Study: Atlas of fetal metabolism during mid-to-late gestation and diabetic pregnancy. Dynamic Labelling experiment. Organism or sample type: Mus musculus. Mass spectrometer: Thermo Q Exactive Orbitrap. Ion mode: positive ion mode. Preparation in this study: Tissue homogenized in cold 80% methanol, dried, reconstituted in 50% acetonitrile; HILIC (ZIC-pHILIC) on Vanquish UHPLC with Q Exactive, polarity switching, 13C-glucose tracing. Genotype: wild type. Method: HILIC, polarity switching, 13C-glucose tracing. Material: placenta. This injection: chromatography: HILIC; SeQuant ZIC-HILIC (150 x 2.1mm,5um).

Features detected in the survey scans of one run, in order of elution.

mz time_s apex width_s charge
226.1797 344 9.6e3 53 -
246.0944 348 9.3e4 19 -
206.1021 348 7.8e4 19 -
252.1143 348 3.3e4 19 -
227.1225 348 3.2e4 16 -
378.1318 348 2.0e4 13 -
215.1389 348 1.9e4 20 -
229.1294 348 1.7e4 13 -
201.0868 348 1.6e4 19 -
435.2076 348 1.4e4 22 -
156.1017 348 1.3e4 26 -
200.1027 348 1.0e4 19 -
128.1070 348 9.3e3 50 -
175.0900 348 6.5e3 46 -
90.0918 351 8.6e4 117 -
322.0540 351 7.5e4 16 -
457.1894 351 5.0e4 26 1
194.0476 351 4.1e4 19 -
218.1132 351 4.0e4 22 -
498.2793 351 2.0e4 13 -
98.0604 351 1.9e4 19 -
517.1668 351 1.9e4 13 -
125.0710 351 1.6e4 46 -
328.0617 351 1.4e4 13 -
202.1069 351 1.4e4 22 -
107.0706 351 1.4e4 56 -
113.1187 351 1.1e4 56 -
245.1490 351 9.0e3 53 -
215.0763 351 6.4e3 16 -
316.0953 354 5.7e4 19 -
176.0915 354 3.8e4 19 -
210.0429 354 2.6e4 16 -
126.1026 354 2.5e4 13 -
245.1237 354 2.3e4 19 -
175.0574 354 2.2e4 16 -
256.0477 354 2.1e4 16 -
219.0971 354 2.1e4 16 -
198.0886 354 2.0e4 16 -
116.0805 354 1.9e4 13 -
114.1190 354 1.5e4 56 -
292.0348 354 1.5e4 32 -
252.1435 354 1.3e4 56 -
121.9663 354 1.1e4 56 -
127.0866 354 1.0e4 53 -
81.0704 354 8.5e3 53 -
446.1665 354 7.8e3 53 -
126.0913 357 4.8e4 16 -
152.0704 357 4.7e4 16 -
211.1049 357 2.3e4 13 -
106.0865 357 1.9e4 56 -
434.0374 357 1.3e4 56 -
242.1575 357 9.0e3 53 -
174.1486 361 8.5e4 16 -
231.1699 361 7.8e4 13 -
118.0652 361 7.3e4 13 -
226.0445 361 7.0e4 13 -
786.1624 361 6.4e4 13 -
261.1439 361 3.8e4 16 -
243.1332 361 2.5e4 13 -
157.0970 361 2.2e4 60 -
154.0442 361 1.7e4 56 -
280.0958 361 1.5e4 56 -
100.0760 364 1.0e5 19 -
166.0860 364 7.7e4 10 -
134.0811 364 7.3e4 13 -
155.0425 364 6.7e4 13 -
155.1064 364 5.4e4 66 -
219.1334 364 3.9e4 10 -
91.0546 364 2.4e4 62 -
105.0743 364 2.2e4 13 -
144.0653 367 9.0e4 9 -
112.1095 370 9.2e4 34 -
85.0259 373 1.1e5 18 -
85.0284 379 1.1e5 15 -
212.0828 388 7.7e4 13 -
204.1228 388 5.3e4 39 -
192.1227 388 5.2e4 13 -
148.0964 388 3.7e4 17 -
87.0445 391 7.0e4 20 -
269.0392 391 5.9e4 13 -
137.0457 391 5.7e4 13 -
338.3408 391 3.4e4 39 -
270.1191 391 3.2e4 17 -
209.0684 391 2.9e4 17 -
212.1114 391 2.9e4 30 -
246.1080 391 2.4e4 17 -
472.2391 391 2.2e4 17 -
141.1134 391 2.1e4 33 -
174.0396 391 1.8e4 13 -
215.1019 391 1.6e4 17 -
212.0602 391 1.4e4 26 -
226.1070 391 1.3e4 30 -
232.0427 391 1.3e4 17 -
112.1070 391 1.3e4 13 -
123.0805 391 1.1e4 33 -
124.0393 391 1.0e4 36 -
226.1798 391 9.7e3 30 -
110.0967 391 8.8e3 17 -
237.1955 391 8.6e3 30 -
124.0757 391 8.5e3 30 -
113.0599 391 8.3e3 30 -
119.0839 391 7.7e3 17 -
88.0762 395 1.1e5 81 -
203.0150 395 9.6e4 13 -
178.1070 395 8.9e4 23 -
202.0682 395 8.8e4 33 -
228.0533 395 8.1e4 13 -
215.0941 395 7.2e4 42 -
276.1437 395 6.9e4 13 -
198.0971 395 5.5e4 10 -
163.0599 395 4.6e4 10 -
210.0970 395 4.5e4 14 -
292.0350 395 4.3e4 17 -
211.0881 395 4.3e4 13 -
124.0870 395 4.2e4 39 -
344.0903 395 3.8e4 10 -
204.0865 395 3.4e4 33 -
222.0969 395 3.2e4 23 -
80.9484 395 3.1e4 17 -
98.9845 395 2.8e4 13 -
309.0411 395 2.6e4 13 -
234.1078 395 2.6e4 23 -
111.0443 395 2.4e4 13 -
228.1074 395 2.4e4 10 -
328.1050 395 2.4e4 10 -
274.1028 395 2.1e4 13 -
235.0918 395 2.1e4 13 -
154.0862 395 2.1e4 36 -
212.1267 395 2.1e4 30 -
170.1174 395 2.0e4 36 -
207.1081 395 1.9e4 14 -
192.0498 395 1.8e4 23 -
228.1229 395 1.6e4 30 -
220.1325 395 1.6e4 33 -
199.1693 395 1.5e4 33 -
154.0442 395 1.5e4 36 -
294.0320 395 1.5e4 13 -
161.0959 395 1.5e4 36 -
186.0761 395 1.4e4 30 -
256.0906 395 1.3e4 13 -
284.1336 395 1.3e4 17 -
137.0960 395 1.3e4 30 -
100.0397 395 1.3e4 26 -
118.0820 395 1.3e4 14 -
366.2097 395 1.2e4 33 -
263.0816 395 1.2e4 30 -
166.0861 395 1.1e4 30 -
114.1189 395 1.1e4 36 -
227.1023 395 1.1e4 30 -
109.0651 395 8.6e3 30 -
139.1117 395 8.4e3 20 -
97.0652 395 7.8e3 20 -
127.0503 398 7.8e4 14 -
236.0724 398 5.3e4 39 -
201.1232 398 4.7e4 14 -
138.0549 398 2.4e4 36 -
230.1135 398 2.1e4 14 -
384.1491 398 2.1e4 27 -
265.1105 398 1.7e4 23 -
72.0814 398 1.4e4 33 -
188.1281 398 1.3e4 17 -
186.0870 398 1.3e4 14 -
434.0378 398 1.1e4 20 -
195.1225 398 8.7e3 30 -
125.0961 398 8.7e3 23 -
406.1310 402 8.3e4 23 1
228.1954 402 3.0e4 39 -
275.1344 402 2.3e4 13 -
239.1488 402 1.5e4 23 -
187.0710 402 1.3e4 14 -
111.0807 402 1.1e4 30 -
128.0819 402 7.0e3 20 -
280.2629 405 8.8e4 14 -
241.1289 405 8.2e4 14 -
223.0807 405 3.0e4 23 -
256.2629 405 2.7e4 23 -
146.9803 405 2.6e4 26 -
174.1122 405 1.9e4 14 -
116.1071 405 1.3e4 33 -
187.0600 405 1.2e4 14 -
279.0472 405 1.2e4 16 -
231.1337 405 9.2e3 33 -
224.1275 405 7.8e3 23 -
370.2327 405 7.2e3 30 -
266.0300 408 1.0e5 13 -
244.0481 408 8.9e4 13 -
134.0722 408 7.6e4 16 -
286.1391 408 4.8e4 17 -
144.0654 408 4.6e4 33 -
322.1060 408 4.3e4 13 -
219.0970 408 4.3e4 13 -
145.0494 408 2.8e4 33 -
125.1074 408 2.8e4 33 -
205.1183 408 2.2e4 13 -
270.1272 408 2.2e4 23 -
156.0541 408 2.1e4 13 -
169.0494 408 1.2e4 20 -
96.0893 408 1.1e4 33 -
193.0816 408 9.9e3 16 -
264.1073 411 9.6e4 27 -
237.1070 411 9.2e4 13 -
164.0292 411 8.6e4 19 -
290.0631 411 7.8e4 13 -
261.1376 411 6.7e4 13 -
320.0735 411 6.6e4 13 -
285.1278 411 6.3e4 13 -
154.0474 411 5.4e4 20 -
515.1871 411 4.7e4 13 -
307.1096 411 3.5e4 13 -
423.1816 411 3.5e4 29 -
246.0968 411 3.3e4 13 -
187.1074 411 3.3e4 19 -
146.0810 411 3.1e4 22 -
239.1133 411 2.8e4 13 -
198.0427 411 2.7e4 16 -
143.0314 411 2.7e4 16 -
326.0933 411 2.4e4 13 -
98.0604 411 2.3e4 16 -
188.0917 411 2.2e4 16 -
574.0928 411 1.9e4 13 -
212.0645 411 1.8e4 23 -
283.1648 411 1.7e4 36 -
127.0390 411 1.6e4 30 -
147.0762 411 1.5e4 33 -
139.1229 411 1.4e4 36 -
143.0814 411 1.3e4 33 -
245.1127 411 1.2e4 23 -
170.0810 411 1.2e4 30 -
126.0550 411 1.1e4 26 -
110.0604 411 9.8e3 36 -
117.1024 411 9.5e3 26 -
174.0872 414 8.3e4 16 -
543.1819 414 8.1e4 13 -
120.0702 414 7.9e4 10 -
348.0683 414 7.4e4 13 -
252.1437 414 6.3e4 16 -
144.9820 414 6.1e4 29 -
212.1085 414 5.9e4 22 -
247.1285 414 5.2e4 13 -
174.0760 414 4.8e4 13 -
121.0629 414 4.4e4 23 -
354.0763 414 3.7e4 13 -
209.0727 414 3.5e4 13 -
173.0919 414 2.9e4 16 -
128.0706 414 2.8e4 16 -
385.0025 414 2.7e4 19 -
125.0710 414 2.7e4 19 -
161.0919 414 2.5e4 13 -
163.1327 414 2.4e4 36 -
126.0914 414 2.3e4 42 -
168.0960 414 2.1e4 30 -
148.0602 414 1.7e4 30 -
351.1575 414 1.3e4 13 -
181.0898 414 1.3e4 27 -
151.0696 414 1.2e4 19 -
151.0964 414 9.8e3 33 -
219.1741 414 9.5e3 27 -
111.1171 414 9.3e3 33 -
217.0813 414 9.2e3 30 -
401.2136 418 5.3e4 19 -
158.1538 418 4.2e4 38 -
176.0916 418 2.6e4 19 -
122.0965 418 1.9e4 33 -
141.0909 418 1.1e4 30 -
100.1124 418 9.0e3 36 -
371.0232 418 8.9e3 19 -
219.1337 421 1.1e5 13 -
307.0255 421 6.3e4 16 -
294.1175 421 6.2e4 9 -
111.0686 421 5.9e4 13 -
106.0866 421 4.7e4 16 -
302.0701 421 3.3e4 13 -
111.0555 424 7.8e4 25 -
469.1967 427 1.1e5 15 -
114.0550 427 1.1e5 21 -
86.0956 427 7.3e4 18 -
186.1235 427 5.9e4 70 -
199.1203 427 5.8e4 15 -
71.0727 430 9.4e4 15 -
72.0556 430 7.4e4 12 -
452.1778 430 5.9e4 12 -
71.0719 430 5.4e4 12 -
136.0214 430 5.3e4 677 -
440.0611 430 3.2e4 15 -
258.1358 433 9.6e4 15 -
87.0791 433 8.8e4 15 -
90.0917 433 8.3e4 505 -
445.1617 433 6.9e4 18 -
98.9816 433 5.6e4 12 -
91.0530 433 4.8e4 22 -
344.0724 433 2.9e4 15 -
84.0445 436 1.1e5 18 -
217.1291 439 1.1e5 13 -
291.1180 439 9.5e4 22 -
312.1386 439 7.3e4 16 -
170.0574 439 5.7e4 16 -
83.0609 439 5.6e4 54 -
152.0471 439 5.3e4 77 -
313.1423 439 4.5e4 19 -
398.0321 442 8.6e4 25 -
775.0715 442 7.5e4 19 -
92.0169 442 7.2e4 13 -
102.1280 442 6.3e4 19 -
273.0180 442 4.4e4 22 -
112.0231 442 3.7e4 13 -
358.1633 446 8.4e4 16 -
134.0633 446 7.7e4 16 -
102.0746 446 7.0e4 19 -
147.0841 446 6.8e4 16 -
147.0665 446 4.4e4 13 -
278.0994 446 3.5e4 19 -
225.0532 446 2.8e4 13 -
112.1161 446 2.4e4 99 -
189.0867 446 2.3e4 13 -
135.0667 446 1.9e4 16 -
131.0470 449 1.1e5 19 -
169.9855 449 8.4e4 13 -
147.0686 449 8.2e4 16 -
130.0432 449 8.0e4 13 -
103.0779 449 5.8e4 19 -
170.0615 449 5.1e4 13 -
294.0610 449 4.5e4 16 -
367.1493 449 3.5e4 13 -
85.0289 449 3.4e4 19 -
112.0394 449 3.1e4 19 -
177.1232 449 2.0e4 16 -
122.0965 449 1.7e4 298 -
369.0224 449 1.6e4 219 -
191.0401 452 7.4e4 12 -
225.1229 452 3.1e4 16 -
112.1080 452 2.7e4 19 -
360.1381 452 1.2e4 19 -
130.0559 455 9.1e4 16 -
278.1241 455 6.3e4 22 -
330.0940 455 5.6e4 22 -
116.0344 455 5.5e4 22 -
127.0866 455 3.9e4 19 -
113.1093 455 1.6e4 189 -
80.0211 455 1.3e4 35 -
97.0285 455 1.3e4 22 -
371.0229 455 1.1e4 44 -
87.0557 458 9.5e4 41 -
73.7899 458 8.0e4 16 -
542.0674 458 7.8e4 16 -
261.1441 458 6.2e4 16 -
637.1339 458 5.4e4 16 1
428.0359 458 3.6e4 16 -
266.0936 458 3.3e4 16 -
219.0473 458 3.1e4 19 -
345.1260 458 2.3e4 13 -
724.0808 458 1.8e4 13 -
145.0495 458 1.7e4 57 -
226.1799 458 1.1e4 32 -
198.1125 458 9.2e3 22 -
263.0825 458 8.7e3 16 -
268.1022 462 1.1e5 16 1
378.1150 462 1.1e5 16 1
220.0813 462 1.0e5 16 1
295.1129 462 1.0e5 16 1
326.2374 462 6.3e4 16 -
323.1441 462 5.8e4 16 -
951.1825 462 5.7e4 16 1
244.1118 462 4.5e4 16 -
524.0567 462 4.1e4 16 -
317.0947 462 4.1e4 16 -
180.0865 462 3.5e4 22 -
338.1548 462 3.2e4 13 -
384.1351 462 3.0e4 13 -
360.1046 462 2.9e4 13 -
118.0500 462 2.8e4 19 -
226.1012 462 2.1e4 19 -
244.1650 462 2.0e4 28 -
99.0556 462 1.8e4 327 -
219.1337 462 1.8e4 13 -
232.0814 462 1.7e4 19 -
272.1713 462 1.7e4 32 -
168.0960 462 1.4e4 19 -
521.1430 462 1.4e4 22 -
248.1124 462 1.3e4 16 -
232.1175 462 1.2e4 19 -
173.1365 462 1.1e4 28 -
131.0815 462 1.1e4 29 -
222.1123 462 9.1e3 16 -
291.0839 465 9.9e4 19 1
581.1610 465 9.7e4 16 1
252.0533 465 9.6e4 16 -
315.0791 465 8.7e4 29 -
159.1126 465 8.1e4 16 -
316.0758 465 6.0e4 25 -
597.1228 465 5.9e4 22 -
364.0631 465 5.7e4 19 -
249.0536 465 4.0e4 16 -
142.0861 465 3.7e4 44 -
603.1432 465 3.5e4 19 -
202.0708 465 3.4e4 32 -
301.1331 465 3.3e4 13 -
146.9801 465 3.1e4 44 -
499.1612 465 3.0e4 22 -
884.1885 465 2.8e4 16 -
293.0983 465 2.7e4 13 -
